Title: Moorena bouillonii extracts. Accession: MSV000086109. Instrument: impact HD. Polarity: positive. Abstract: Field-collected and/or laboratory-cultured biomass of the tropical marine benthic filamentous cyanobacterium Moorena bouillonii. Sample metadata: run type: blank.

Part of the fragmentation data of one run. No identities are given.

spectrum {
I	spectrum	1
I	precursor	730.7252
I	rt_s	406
107.058	0.03
123.016	0.03
164.086	0.03
175.128	0.03
197.060	0.04
329.155	0.03
330.311	0.04
641.622	0.13
642.617	0.05
686.446	0.05
726.722	0.03
727.507	0.03
727.599	0.08
727.716	0.33
728.458	0.02
728.624	0.06
728.718	0.30
730.724	1.00
}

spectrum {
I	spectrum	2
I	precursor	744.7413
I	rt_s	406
95.057	0.04
139.052	0.05
148.047	0.04
149.023	0.06
167.033	0.05
197.057	0.04
221.069	0.05
225.026	0.04
239.078	0.04
240.078	0.03
299.052	0.19
301.046	0.03
341.009	0.04
355.055	0.04
359.021	0.06
360.021	0.04
361.013	0.04
417.028	0.05
436.415	0.03
655.635	0.06
656.641	0.06
664.046	0.06
680.708	0.03
741.558	0.03
741.606	0.04
741.733	0.26
742.732	0.29
744.739	1.00
}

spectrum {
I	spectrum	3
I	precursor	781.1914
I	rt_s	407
149.021	0.05
167.034	0.05
223.046	0.05
225.040	0.04
266.986	0.04
284.998	0.11
285.994	0.04
286.994	0.05
298.075	0.04
299.053	0.17
300.052	0.08
301.047	0.07
341.008	0.04
355.062	0.15
356.064	0.17
357.061	0.25
358.055	0.06
359.021	0.11
360.037	0.04
361.019	0.12
371.095	0.04
431.083	0.06
495.288	0.06
777.757	0.05
778.722	0.07
779.530	0.08
779.614	0.03
781.190	1.00
}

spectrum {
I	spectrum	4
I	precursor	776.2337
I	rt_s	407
149.022	0.12
167.033	0.08
223.048	0.38
225.027	0.17
281.039	0.12
284.998	0.21
286.997	0.07
299.051	0.60
300.055	0.16
301.045	0.09
341.005	0.13
355.061	1.00
356.063	0.33
357.061	0.30
358.055	0.08
359.021	0.41
360.022	0.13
361.022	0.08
371.093	0.42
372.094	0.15
373.085	0.07
429.085	0.20
430.085	0.08
445.120	0.08
772.769	0.22
773.601	0.06
773.729	0.20
773.767	0.21
}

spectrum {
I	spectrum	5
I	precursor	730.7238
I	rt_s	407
109.076	0.03
121.039	0.02
150.115	0.02
164.088	0.03
330.310	0.03
641.624	0.13
642.626	0.12
662.478	0.02
686.440	0.04
727.473	0.03
727.600	0.08
727.719	0.29
728.505	0.03
728.612	0.07
728.720	0.33
730.723	1.00
}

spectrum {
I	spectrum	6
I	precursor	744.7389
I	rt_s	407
91.026	0.03
109.074	0.03
149.022	0.08
221.067	0.04
223.068	0.03
225.027	0.04
239.081	0.08
253.092	0.03
281.040	0.08
299.051	0.20
300.053	0.08
301.051	0.06
341.013	0.04
351.164	0.03
355.060	0.03
359.019	0.08
361.015	0.03
416.024	0.03
429.098	0.03
627.604	0.05
655.639	0.09
656.643	0.05
664.043	0.06
740.734	0.03
741.576	0.04
741.726	0.21
742.736	0.26
744.741	1.00
}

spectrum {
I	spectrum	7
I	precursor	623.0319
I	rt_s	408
269.924	0.04
287.936	0.04
289.931	0.08
290.917	0.04
291.927	0.04
329.949	0.04
331.945	0.12
351.952	0.09
353.948	0.05
373.958	0.04
393.964	0.22
395.960	0.04
413.971	0.12
415.967	0.13
455.984	0.18
457.980	0.07
475.990	0.23
477.986	0.34
478.987	0.05
540.004	0.95
541.007	0.09
558.015	0.30
623.032	1.00
}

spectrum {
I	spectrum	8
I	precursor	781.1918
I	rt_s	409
149.020	0.04
223.047	0.12
225.045	0.06
284.996	0.05
285.996	0.06
286.997	0.04
299.051	0.17
300.054	0.05
301.055	0.07
341.006	0.04
355.061	0.22
356.063	0.22
357.063	0.26
358.051	0.05
359.025	0.14
360.018	0.05
361.022	0.09
371.094	0.06
372.095	0.07
373.088	0.12
430.095	0.04
431.078	0.04
432.079	0.05
777.736	0.05
778.707	0.10
778.769	0.04
779.528	0.10
781.186	1.00
}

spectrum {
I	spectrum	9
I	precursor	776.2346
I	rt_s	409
167.032	0.06
223.048	0.28
224.049	0.09
225.034	0.07
239.079	0.08
281.039	0.09
284.996	0.17
297.072	0.10
299.050	0.56
300.048	0.16
301.050	0.06
341.009	0.07
355.062	1.00
356.061	0.33
357.061	0.14
359.021	0.35
360.019	0.15
361.019	0.09
371.094	0.30
372.093	0.11
373.090	0.10
415.030	0.06
429.087	0.32
430.084	0.11
431.083	0.09
445.115	0.09
772.774	0.20
773.742	0.23
}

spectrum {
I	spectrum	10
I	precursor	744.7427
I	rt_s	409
149.022	0.03
167.034	0.06
225.028	0.03
239.078	0.08
281.040	0.06
284.998	0.04
299.049	0.22
300.051	0.05
301.048	0.03
310.302	0.03
341.034	0.02
344.970	0.03
359.020	0.07
360.020	0.05
361.019	0.03
415.029	0.04
417.031	0.03
436.402	0.03
627.653	0.03
647.423	0.02
655.648	0.07
656.642	0.07
740.727	0.03
741.619	0.05
741.735	0.21
742.611	0.03
742.732	0.31
744.741	1.00
}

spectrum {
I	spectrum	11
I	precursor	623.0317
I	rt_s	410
269.925	0.05
287.935	0.04
289.932	0.07
290.918	0.05
329.949	0.04
331.945	0.12
333.940	0.04
351.952	0.09
353.947	0.04
373.957	0.04
393.964	0.21
395.959	0.04
413.971	0.13
415.967	0.14
455.982	0.18
457.980	0.06
475.990	0.21
477.986	0.38
478.982	0.04
540.004	0.92
541.006	0.09
558.015	0.33
559.019	0.04
623.032	1.00
}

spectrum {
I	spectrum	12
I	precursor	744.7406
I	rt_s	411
73.016	0.03
105.044	0.04
123.017	0.04
137.033	0.03
177.066	0.03
184.872	0.03
197.062	0.04
221.070	0.03
300.056	0.03
329.150	0.05
352.178	0.03
627.610	0.05
655.641	0.06
656.653	0.04
741.536	0.04
741.605	0.03
741.729	0.24
742.736	0.31
744.741	1.00
}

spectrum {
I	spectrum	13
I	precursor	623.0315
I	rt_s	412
269.924	0.04
289.931	0.06
290.917	0.04
291.927	0.04
331.946	0.10
351.951	0.08
353.949	0.04
373.958	0.04
393.965	0.19
395.961	0.04
413.971	0.12
415.967	0.12
455.983	0.15
457.980	0.06
475.990	0.19
477.985	0.33
478.983	0.04
540.004	0.89
541.008	0.10
558.015	0.28
623.032	1.00
}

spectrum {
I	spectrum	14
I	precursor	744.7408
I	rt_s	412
109.074	0.03
299.048	0.05
300.051	0.03
342.011	0.03
359.013	0.03
464.405	0.03
655.647	0.05
664.038	0.05
741.577	0.05
741.638	0.03
741.729	0.27
742.671	0.05
742.731	0.28
744.738	1.00
}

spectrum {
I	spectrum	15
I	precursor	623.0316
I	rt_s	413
269.925	0.04
289.933	0.07
290.916	0.04
291.928	0.04
331.945	0.11
333.941	0.04
351.952	0.09
353.948	0.06
393.964	0.22
395.960	0.04
413.971	0.15
415.967	0.13
455.983	0.20
457.980	0.06
475.991	0.22
477.986	0.37
478.987	0.04
540.004	0.91
541.006	0.11
558.016	0.29
623.031	1.00
}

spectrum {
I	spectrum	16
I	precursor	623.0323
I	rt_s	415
125.966	0.04
269.924	0.04
287.936	0.04
289.933	0.06
290.916	0.04
291.929	0.04
331.945	0.11
351.952	0.08
353.947	0.05
373.957	0.04
393.965	0.22
395.960	0.04
413.972	0.13
415.966	0.12
455.983	0.17
457.979	0.06
475.990	0.20
477.986	0.35
540.004	0.87
541.007	0.10
558.016	0.27
623.032	1.00
}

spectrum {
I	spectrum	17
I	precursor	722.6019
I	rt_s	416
104.034	0.08
105.041	0.14
106.045	0.01
155.028	0.01
259.099	0.01
260.088	0.01
350.371	0.01
442.364	0.01
470.322	0.01
598.641	0.01
600.526	0.07
601.531	0.03
602.521	0.02
603.526	0.01
618.535	0.01
685.438	0.01
719.579	0.01
719.689	0.01
719.730	0.02
720.497	0.01
720.557	0.01
720.661	0.01
722.602	1.00
}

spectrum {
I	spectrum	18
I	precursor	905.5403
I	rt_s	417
149.023	0.02
221.070	0.05
239.082	0.07
281.035	0.05
299.049	0.05
355.060	0.12
356.055	0.04
357.060	0.05
359.022	0.06
361.015	0.02
400.982	0.03
429.082	0.08
430.086	0.05
431.077	0.05
567.215	0.55
568.215	0.19
569.216	0.21
570.211	0.11
595.210	0.03
625.270	0.03
626.230	0.31
627.235	1.00
628.237	0.57
629.234	0.42
630.240	0.11
901.312	0.04
903.574	0.05
905.542	0.78
}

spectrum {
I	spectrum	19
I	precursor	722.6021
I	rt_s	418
97.076	0.01
104.034	0.07
105.041	0.13
106.044	0.01
123.018	0.01
157.025	0.01
259.093	0.01
261.096	0.01
350.371	0.01
457.322	0.01
495.257	0.01
598.631	0.01
600.530	0.05
601.530	0.03
602.530	0.03
603.527	0.01
618.534	0.01
619.550	0.01
685.436	0.01
718.720	0.01
719.596	0.01
719.723	0.02
720.539	0.01
720.613	0.01
720.659	0.01
720.700	0.01
722.602	1.00
}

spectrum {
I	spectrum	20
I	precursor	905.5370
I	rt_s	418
167.036	0.04
221.068	0.05
225.025	0.04
239.080	0.07
299.049	0.11
341.013	0.03
355.063	0.12
356.057	0.06
359.021	0.11
417.027	0.02
429.080	0.12
430.083	0.04
489.227	0.02
531.234	0.02
567.216	0.59
568.219	0.20
569.213	0.16
570.213	0.06
591.263	0.04
600.247	0.03
626.229	0.35
627.236	1.00
628.238	0.42
629.236	0.37
630.234	0.11
903.537	0.02
903.581	0.05
905.537	0.66
}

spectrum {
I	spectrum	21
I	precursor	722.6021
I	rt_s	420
103.026	0.01
104.034	0.09
105.041	0.15
106.047	0.02
154.018	0.01
197.061	0.01
259.099	0.02
260.101	0.01
261.096	0.01
350.259	0.01
350.370	0.01
458.343	0.01
470.317	0.01
600.525	0.07
601.531	0.03
602.526	0.04
603.525	0.01
618.536	0.01
619.533	0.01
685.425	0.01
686.444	0.01
718.736	0.01
719.558	0.01
719.731	0.02
720.551	0.01
720.606	0.01
720.726	0.01
722.602	1.00
}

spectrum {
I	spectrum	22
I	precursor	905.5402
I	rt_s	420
167.035	0.03
221.073	0.02
225.026	0.05
239.082	0.07
295.090	0.03
299.050	0.08
355.061	0.16
356.061	0.06
357.059	0.03
359.019	0.07
415.036	0.03
418.991	0.03
429.081	0.17
430.086	0.04
431.085	0.04
567.214	0.49
568.220	0.24
569.214	0.21
570.222	0.07
571.209	0.03
606.242	0.03
625.262	0.06
626.230	0.32
627.237	1.00
628.238	0.41
629.235	0.36
630.240	0.15
905.538	0.80
}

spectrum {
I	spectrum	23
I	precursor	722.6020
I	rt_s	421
79.021	0.01
103.025	0.01
104.035	0.05
105.042	0.12
106.045	0.02
155.026	0.01
157.024	0.01
245.080	0.01
259.102	0.01
260.100	0.01
350.253	0.01
350.369	0.01
454.304	0.01
455.331	0.01
456.333	0.01
495.256	0.01
600.530	0.06
601.529	0.02
602.523	0.03
603.529	0.01
618.537	0.01
685.428	0.01
719.551	0.01
719.720	0.01
720.567	0.01
720.674	0.01
720.724	0.01
722.602	1.00
}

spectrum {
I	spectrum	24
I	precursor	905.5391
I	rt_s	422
221.067	0.05
239.082	0.08
281.040	0.02
284.804	0.03
295.089	0.02
299.049	0.07
355.062	0.11
356.058	0.05
357.063	0.03
359.016	0.05
415.031	0.03
429.082	0.12
430.083	0.05
431.084	0.03
531.239	0.03
567.217	0.57
568.217	0.18
569.216	0.17
570.217	0.04
591.259	0.03
625.264	0.03
626.227	0.31
627.237	1.00
628.239	0.37
629.238	0.36
630.238	0.12
903.583	0.06
905.536	0.80
}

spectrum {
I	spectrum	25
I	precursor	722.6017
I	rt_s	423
104.034	0.09
105.042	0.13
106.045	0.02
109.074	0.01
154.018	0.01
163.050	0.01
245.086	0.01
258.094	0.01
259.098	0.02
261.102	0.01
442.359	0.01
455.327	0.01
456.319	0.01
458.324	0.01
470.322	0.01
551.341	0.01
600.526	0.07
601.531	0.03
602.527	0.03
603.533	0.01
618.542	0.01
620.533	0.01
685.444	0.02
719.580	0.01
719.727	0.02
720.566	0.01
720.687	0.01
722.603	1.00
}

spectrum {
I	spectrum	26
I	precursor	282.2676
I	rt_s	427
83.054	0.60
86.065	0.30
162.071	0.27
177.110	0.30
240.254	1.00
280.253	0.54
282.266	0.26
}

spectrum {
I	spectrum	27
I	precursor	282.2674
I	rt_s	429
240.255	1.00
280.254	0.61
}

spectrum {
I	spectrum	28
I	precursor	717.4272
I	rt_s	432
104.036	0.04
105.042	0.08
123.016	0.02
123.054	0.03
151.090	0.06
193.141	0.06
197.058	0.05
228.134	0.03
243.125	0.02
259.099	0.03
441.213	0.10
442.215	0.02
497.277	1.00
498.282	0.25
499.281	0.07
600.528	0.12
627.606	0.07
628.613	0.07
629.611	0.03
713.709	0.04
714.529	0.03
714.617	0.05
714.697	0.19
715.589	0.05
715.649	0.03
715.714	0.11
717.427	0.25
}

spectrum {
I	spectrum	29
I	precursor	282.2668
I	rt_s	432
69.036	0.31
83.055	0.38
162.069	0.42
240.253	1.00
282.265	0.28
}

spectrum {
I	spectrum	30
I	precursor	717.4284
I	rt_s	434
104.034	0.05
105.043	0.08
121.002	0.03
151.087	0.03
193.140	0.07
341.145	0.03
380.374	0.02
381.176	0.04
441.216	0.11
442.213	0.05
497.278	1.00
498.283	0.29
499.282	0.11
597.633	0.05
598.627	0.03
600.527	0.15
618.548	0.03
627.610	0.12
628.612	0.09
697.190	0.03
713.704	0.07
714.634	0.05
714.707	0.21
715.595	0.05
715.662	0.06
715.700	0.09
715.740	0.08
717.433	0.15
}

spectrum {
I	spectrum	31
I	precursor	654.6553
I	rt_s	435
105.042	0.02
107.045	0.01
111.089	0.01
121.064	0.01
123.018	0.02
134.074	0.01
135.080	0.01
177.131	0.01
190.141	0.01
237.092	0.01
260.224	0.01
277.128	0.01
309.114	0.01
311.283	0.02
372.350	0.03
386.364	0.01
566.563	0.02
584.569	0.01
651.654	0.01
652.571	0.02
652.668	0.08
654.654	1.00
}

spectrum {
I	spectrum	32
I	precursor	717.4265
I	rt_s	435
103.024	0.11
104.033	0.24
105.041	0.46
135.055	0.12
163.053	0.11
193.137	0.10
209.061	0.10
211.080	0.09
237.097	0.14
403.378	0.11
433.430	0.09
441.211	0.21
497.274	1.00
498.280	0.23
597.620	0.16
598.625	0.09
600.529	0.32
627.608	0.36
628.600	0.20
669.393	0.09
698.182	0.09
713.717	0.27
714.635	0.20
714.703	0.69
715.552	0.10
715.629	0.24
715.715	0.50
717.422	0.19
}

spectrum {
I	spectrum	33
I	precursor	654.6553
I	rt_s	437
121.065	0.01
123.014	0.01
134.072	0.02
181.062	0.01
204.162	0.01
283.252	0.01
311.288	0.02
316.286	0.02
331.312	0.02
367.162	0.01
381.224	0.01
386.372	0.01
529.527	0.02
566.569	0.02
651.532	0.01
651.657	0.02
652.555	0.01
652.670	0.05
654.656	1.00
}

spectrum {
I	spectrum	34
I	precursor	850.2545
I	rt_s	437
149.024	0.05
167.039	0.07
223.049	0.27
225.030	0.08
266.982	0.05
281.039	0.15
284.998	0.13
297.073	0.06
299.049	0.31
300.051	0.09
301.051	0.05
341.012	0.06
342.010	0.05
355.063	1.00
356.062	0.32
357.061	0.21
359.019	0.32
360.022	0.07
361.020	0.07
371.092	0.34
372.093	0.12
373.083	0.08
429.084	0.23
430.085	0.12
431.085	0.05
445.114	0.05
446.117	0.04
503.108	0.04
}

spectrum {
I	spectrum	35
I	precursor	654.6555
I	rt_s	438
121.064	0.02
122.067	0.01
134.072	0.04
135.079	0.02
149.073	0.01
190.141	0.02
197.059	0.01
274.238	0.01
283.256	0.02
295.144	0.01
305.285	0.01
331.313	0.02
372.356	0.02
386.377	0.01
566.564	0.03
569.599	0.01
638.606	0.01
651.667	0.01
652.572	0.01
652.651	0.08
654.656	1.00
}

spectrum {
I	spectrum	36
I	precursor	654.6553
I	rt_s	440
121.062	0.02
123.015	0.01
134.073	0.04
135.079	0.03
137.037	0.01
153.071	0.01
177.132	0.01
209.060	0.01
253.092	0.01
283.252	0.02
295.138	0.01
331.316	0.01
344.324	0.01
351.175	0.01
372.348	0.02
379.206	0.01
386.374	0.02
566.560	0.01
567.554	0.01
606.565	0.01
651.600	0.01
651.674	0.02
652.664	0.06
654.656	1.00
}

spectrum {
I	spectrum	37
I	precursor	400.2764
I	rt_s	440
135.092	0.04
149.112	0.04
400.274	1.00
}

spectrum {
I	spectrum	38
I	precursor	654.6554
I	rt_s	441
121.063	0.02
134.074	0.02
135.078	0.01
142.100	0.01
148.088	0.01
181.062	0.01
237.103	0.01
281.126	0.01
283.247	0.02
288.259	0.01
331.311	0.01
349.190	0.01
372.356	0.03
386.370	0.01
460.296	0.02
584.574	0.03
651.659	0.02
652.595	0.01
652.643	0.04
652.676	0.05
654.655	1.00
}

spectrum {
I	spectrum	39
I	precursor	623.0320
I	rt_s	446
269.925	0.04
289.933	0.07
290.917	0.04
291.927	0.04
329.949	0.04
331.944	0.10
333.943	0.04
351.953	0.07
373.957	0.04
393.964	0.21
395.961	0.05
413.970	0.14
415.967	0.12
455.984	0.16
457.977	0.05
475.990	0.19
477.986	0.33
478.985	0.04
540.005	0.87
541.006	0.09
558.015	0.30
559.017	0.04
623.032	1.00
}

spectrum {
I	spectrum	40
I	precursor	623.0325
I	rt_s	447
269.925	0.04
289.931	0.05
291.928	0.04
329.949	0.04
331.945	0.10
333.940	0.04
351.952	0.07
352.938	0.04
353.949	0.04
373.956	0.05
393.964	0.20
413.972	0.12
415.967	0.12
455.984	0.15
457.980	0.05
475.990	0.22
477.986	0.37
478.985	0.04
540.004	0.86
541.006	0.09
558.016	0.30
559.018	0.04
623.031	1.00
}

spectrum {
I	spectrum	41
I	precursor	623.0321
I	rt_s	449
269.925	0.04
287.937	0.04
289.933	0.07
290.916	0.04
331.944	0.10
333.940	0.03
351.953	0.08
352.939	0.04
353.948	0.05
373.958	0.04
393.964	0.20
395.962	0.04
413.971	0.14
415.967	0.10
455.984	0.18
457.979	0.05
475.990	0.22
477.986	0.37
540.005	0.83
541.007	0.10
558.015	0.27
559.018	0.04
623.031	1.00
}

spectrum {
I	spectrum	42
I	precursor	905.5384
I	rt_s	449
567.215	0.57
568.218	0.20
569.213	0.20
570.216	0.07
626.227	0.30
627.237	1.00
628.238	0.46
629.236	0.38
630.238	0.08
631.237	0.02
905.540	0.77
}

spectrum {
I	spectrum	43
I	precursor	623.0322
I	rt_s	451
287.936	0.04
289.933	0.07
291.929	0.05
329.948	0.05
331.945	0.09
351.952	0.08
353.948	0.04
373.957	0.04
393.964	0.19
395.961	0.04
413.971	0.13
415.968	0.13
455.983	0.18
457.980	0.05
475.990	0.23
477.986	0.33
540.004	0.94
541.007	0.11
558.016	0.32
559.017	0.05
623.032	1.00
}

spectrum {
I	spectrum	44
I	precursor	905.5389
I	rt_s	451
567.215	0.53
568.218	0.22
569.210	0.18
570.219	0.05
626.228	0.27
627.237	1.00
628.240	0.34
629.238	0.33
630.238	0.09
631.251	0.02
905.541	0.67
}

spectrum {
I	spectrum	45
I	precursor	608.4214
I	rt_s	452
123.017	0.05
165.032	0.03
177.076	0.03
209.061	0.03
237.095	0.04
267.110	0.03
305.122	0.04
309.151	0.03
393.193	0.03
437.200	0.03
605.419	0.10
605.496	0.03
605.578	0.06
606.552	0.04
606.598	0.04
608.421	1.00
}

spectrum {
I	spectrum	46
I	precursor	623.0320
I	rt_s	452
269.924	0.05
289.932	0.06
311.937	0.04
331.944	0.10
351.951	0.08
373.958	0.04
393.965	0.21
413.973	0.12
415.966	0.12
455.983	0.16
457.982	0.06
475.990	0.21
477.984	0.30
540.004	0.86
541.008	0.10
558.015	0.29
623.032	1.00
}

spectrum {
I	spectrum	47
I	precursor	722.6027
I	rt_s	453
103.026	0.01
104.034	0.06
105.041	0.11
106.046	0.01
155.026	0.01
259.099	0.02
329.143	0.01
350.373	0.01
351.380	0.01
442.379	0.01
454.321	0.01
598.636	0.01
600.525	0.06
601.528	0.02
602.526	0.02
603.536	0.01
618.534	0.01
620.535	0.01
685.435	0.01
686.434	0.01
719.571	0.01
719.665	0.01
719.728	0.01
720.564	0.01
720.684	0.01
720.733	0.01
722.602	1.00
}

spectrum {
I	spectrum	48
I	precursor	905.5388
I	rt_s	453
567.214	0.51
568.217	0.21
569.211	0.18
570.217	0.05
626.230	0.34
627.236	1.00
628.238	0.45
629.235	0.35
630.239	0.13
631.243	0.02
905.538	0.72
}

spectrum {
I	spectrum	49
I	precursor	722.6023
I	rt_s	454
78.014	0.01
104.034	0.09
105.042	0.13
106.045	0.02
123.015	0.01
155.028	0.01
237.094	0.01
259.099	0.01
260.102	0.01
272.110	0.01
286.092	0.01
350.258	0.01
350.371	0.01
351.376	0.01
442.373	0.01
454.321	0.01
600.526	0.08
601.527	0.03
602.524	0.03
603.530	0.01
618.531	0.01
619.541	0.01
685.439	0.02
719.564	0.01
719.695	0.01
720.683	0.01
720.742	0.01
722.602	1.00
}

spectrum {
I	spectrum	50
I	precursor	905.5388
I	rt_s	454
567.217	0.46
568.220	0.17
569.214	0.16
570.216	0.05
626.229	0.32
627.237	1.00
628.240	0.46
629.234	0.32
630.235	0.09
631.248	0.02
905.540	0.73
}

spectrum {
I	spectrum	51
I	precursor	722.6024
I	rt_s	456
103.025	0.01
104.033	0.06
105.042	0.12
106.046	0.01
245.078	0.01
258.092	0.01
259.099	0.02
260.092	0.01
261.097	0.01
350.371	0.01
414.368	0.01
454.320	0.01
600.524	0.06
601.532	0.03
602.523	0.03
603.528	0.01
618.541	0.01
685.439	0.02
686.446	0.01
719.499	0.01
719.662	0.01
719.720	0.02
720.626	0.01
720.674	0.01
720.740	0.01
722.602	1.00
}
